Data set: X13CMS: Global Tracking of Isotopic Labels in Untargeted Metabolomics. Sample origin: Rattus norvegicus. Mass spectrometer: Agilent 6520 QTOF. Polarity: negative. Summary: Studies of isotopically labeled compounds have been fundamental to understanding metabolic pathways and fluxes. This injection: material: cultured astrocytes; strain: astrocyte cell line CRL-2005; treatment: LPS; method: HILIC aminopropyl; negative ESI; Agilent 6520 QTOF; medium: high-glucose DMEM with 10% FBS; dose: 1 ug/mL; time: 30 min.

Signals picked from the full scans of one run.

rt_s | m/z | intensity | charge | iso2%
155 | 356.099 | 1.7e4 | - | -
156 | 165.076 | 4.8e4 | 1 | -
157 | 119.026 | 1.0e4 | - | -
158 | 155.000 | 1.1e5 | 1 | -
159 | 285.098 | 2.6e4 | - | -
162 | 339.196 | 4.3e4 | - | -
168 | 417.318 | 2.8e5 | 1 | 4
168 | 389.286 | 5.5e4 | 1 | 4
168 | 473.212 | 1.3e4 | 1 | 13
171 | 265.145 | 6.6e4 | 1 | 7
175 | 325.181 | 7.7e4 | 1 | 8
177 | 82.030 | 1.7e4 | - | -
178 | 59.015 | 7.9e5 | 1 | -
182 | 161.044 | 2.7e4 | - | -
184 | 243.026 | 2.5e4 | - | -
185 | 111.019 | 7.1e4 | - | -
186 | 113.020 | 2.2e4 | - | -
187 | 311.165 | 8.6e4 | 1 | 8
187 | 135.029 | 1.5e4 | - | -
195 | 245.075 | 1.1e4 | - | -
197 | 151.059 | 3.8e4 | 1 | -
199 | 90.011 | 1.5e4 | - | -
201 | 297.148 | 4.0e4 | - | -
202 | 112.051 | 2.4e5 | - | -
202 | 91.039 | 2.0e4 | - | -
202 | 267.070 | 1.4e4 | - | -
207 | 270.045 | 1.1e4 | - | -
210 | 194.986 | 1.1e4 | - | -
210 | 104.025 | 1.1e4 | - | -
214 | 113.050 | 1.8e4 | - | -
239 | 283.262 | 6.4e5 | 1 | 2
240 | 265.145 | 2.3e4 | 1 | 10
240 | 379.248 | 1.5e4 | - | -
241 | 263.095 | 1.2e4 | 1 | -
246 | 279.037 | 1.0e4 | 1 | -
247 | 253.090 | 2.2e4 | - | -
250 | 281.246 | 4.9e4 | 1 | -
252 | 111.019 | 3.2e4 | - | -
255 | 269.245 | 1.5e4 | 1 | -
255 | 187.005 | 7.3e4 | 1 | 6
